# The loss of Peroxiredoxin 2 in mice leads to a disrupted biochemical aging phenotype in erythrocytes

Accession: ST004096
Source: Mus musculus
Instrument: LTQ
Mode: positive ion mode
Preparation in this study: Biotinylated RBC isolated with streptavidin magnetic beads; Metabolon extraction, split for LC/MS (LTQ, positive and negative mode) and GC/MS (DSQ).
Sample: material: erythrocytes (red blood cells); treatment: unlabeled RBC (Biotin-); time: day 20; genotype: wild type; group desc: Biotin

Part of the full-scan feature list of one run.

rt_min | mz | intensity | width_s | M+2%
5.15 | 746.4 | 1.7e4 | 3 | -
5.15 | 690.2 | 1.7e4 | 5 | -
5.15 | 761.6 | 1.4e4 | 3 | -
5.15 | 629.1 | 1.3e4 | 4 | -
5.15 | 505.4 | 1.3e4 | 2 | -
5.15 | 607.5 | 1.2e4 | 13 | -
5.15 | 601.3 | 1.1e4 | 5 | -
5.15 | 802.5 | 9.1e3 | 4 | -
5.15 | 877.2 | 7.6e3 | 3 | -
5.15 | 477.9 | 5.4e4 | 4 | -
5.15 | 364.2 | 5.3e4 | 2 | -
5.15 | 321.4 | 4.1e4 | 3 | -
5.15 | 313.2 | 3.5e4 | 5 | -
5.15 | 320.4 | 3.0e4 | 2 | -
5.15 | 551.5 | 1.9e4 | 2 | -
5.15 | 672.8 | 1.9e4 | 2 | -
5.15 | 694.1 | 1.8e4 | 4 | -
5.15 | 519.3 | 1.5e4 | 4 | -
5.15 | 571.5 | 1.4e4 | 3 | -
5.15 | 689.3 | 1.0e4 | 3 | -
5.15 | 803.5 | 9.6e3 | 2 | -
5.15 | 726.5 | 9.0e3 | 5 | -
5.16 | 319.3 | 6.0e4 | 2 | -
5.16 | 341.2 | 3.6e4 | 2 | -
5.16 | 676.9 | 3.5e4 | 2 | -
5.16 | 702.3 | 3.3e4 | 2 | -
5.16 | 619.4 | 2.9e4 | 5 | -
5.16 | 455.1 | 2.7e4 | 11 | -
5.16 | 331.2 | 2.7e4 | 5 | -
5.16 | 318.2 | 2.4e4 | 5 | -
5.16 | 381.2 | 2.0e4 | 2 | -
5.16 | 529.3 | 1.9e4 | 2 | -
5.16 | 540.1 | 1.8e4 | 6 | -
5.16 | 641.4 | 1.5e4 | 4 | -
5.16 | 796.4 | 1.5e4 | 5 | -
5.16 | 595.2 | 1.4e4 | 4 | -
5.16 | 506.4 | 1.3e4 | 9 | -
5.16 | 716.1 | 1.3e4 | 3 | -
5.16 | 546.0 | 1.2e4 | 4 | -
5.16 | 524.9 | 1.0e4 | 5 | -
5.17 | 468.4 | 6.1e4 | 1 | -
5.17 | 243.2 | 4.6e4 | 3 | -
5.17 | 292.1 | 4.6e4 | 2 | -
5.17 | 288.1 | 3.8e4 | 2 | -
5.17 | 616.2 | 3.7e4 | 3 | -
5.17 | 469.5 | 3.5e4 | 2 | -
5.17 | 701.8 | 3.3e4 | 2 | -
5.17 | 718.3 | 3.3e4 | 2 | -
5.17 | 541.5 | 3.1e4 | 3 | -
5.17 | 537.2 | 3.1e4 | 2 | -
5.17 | 672.3 | 2.5e4 | 4 | -
5.17 | 275.2 | 2.4e4 | 8 | -
5.17 | 536.5 | 1.5e4 | 3 | -
5.17 | 667.6 | 1.4e4 | 4 | -
5.17 | 637.6 | 1.4e4 | 3 | -
5.17 | 507.4 | 9.3e3 | 4 | -
5.17 | 270.1 | 4.3e4 | 2 | -
5.17 | 351.3 | 3.7e4 | 1 | -
5.17 | 784.4 | 3.6e4 | 2 | -
5.17 | 717.5 | 1.8e4 | 4 | -
5.17 | 504.3 | 1.7e4 | 5 | -
5.17 | 596.4 | 1.1e4 | 6 | -
5.17 | 105.1 | 9.9e3 | 11 | -
5.17 | 144.3 | 9.8e3 | 2 | -
5.17 | 539.2 | 7.5e3 | 3 | -
5.18 | 398.2 | 6.5e4 | 3 | -
5.18 | 794.2 | 5.6e4 | 3 | -
5.18 | 472.3 | 5.3e4 | 2 | -
5.18 | 175.1 | 5.0e4 | 2 | -
5.18 | 350.4 | 3.9e4 | 3 | -
5.18 | 315.0 | 3.7e4 | 2 | -
5.18 | 476.3 | 2.8e4 | 3 | -
5.18 | 478.4 | 2.8e4 | 2 | -
5.18 | 952.4 | 2.0e4 | 2 | -
5.18 | 535.7 | 1.1e4 | 4 | -
5.18 | 207.0 | 5.6e4 | 2 | -
5.18 | 477.4 | 3.6e4 | 2 | -
5.18 | 480.3 | 2.0e4 | 3 | -
5.18 | 678.5 | 1.1e4 | 3 | -
5.19 | 349.3 | 4.5e4 | 3 | -
5.19 | 340.3 | 3.3e4 | 4 | -
5.19 | 780.4 | 3.1e4 | 2 | -
5.19 | 459.4 | 3.0e4 | 6 | -
5.19 | 518.0 | 2.5e4 | 4 | -
5.19 | 593.4 | 1.5e4 | 5 | -
5.19 | 499.3 | 1.4e4 | 4 | -
5.19 | 893.5 | 1.1e4 | 4 | -
5.20 | 489.5 | 4.3e4 | 2 | -
5.20 | 676.4 | 3.7e4 | 5 | -
5.20 | 734.7 | 3.1e4 | 3 | -
5.20 | 742.3 | 3.1e4 | 2 | -
5.20 | 465.2 | 2.8e4 | 4 | -
5.20 | 675.4 | 2.8e4 | 2 | -
5.20 | 792.3 | 2.6e4 | 3 | -
5.20 | 486.4 | 2.6e4 | 2 | -
5.20 | 767.1 | 2.4e4 | 10 | -
5.20 | 622.6 | 2.3e4 | 5 | -
5.20 | 688.8 | 1.6e4 | 5 | -
5.20 | 752.6 | 1.5e4 | 8 | -
5.20 | 817.4 | 1.5e4 | 5 | -
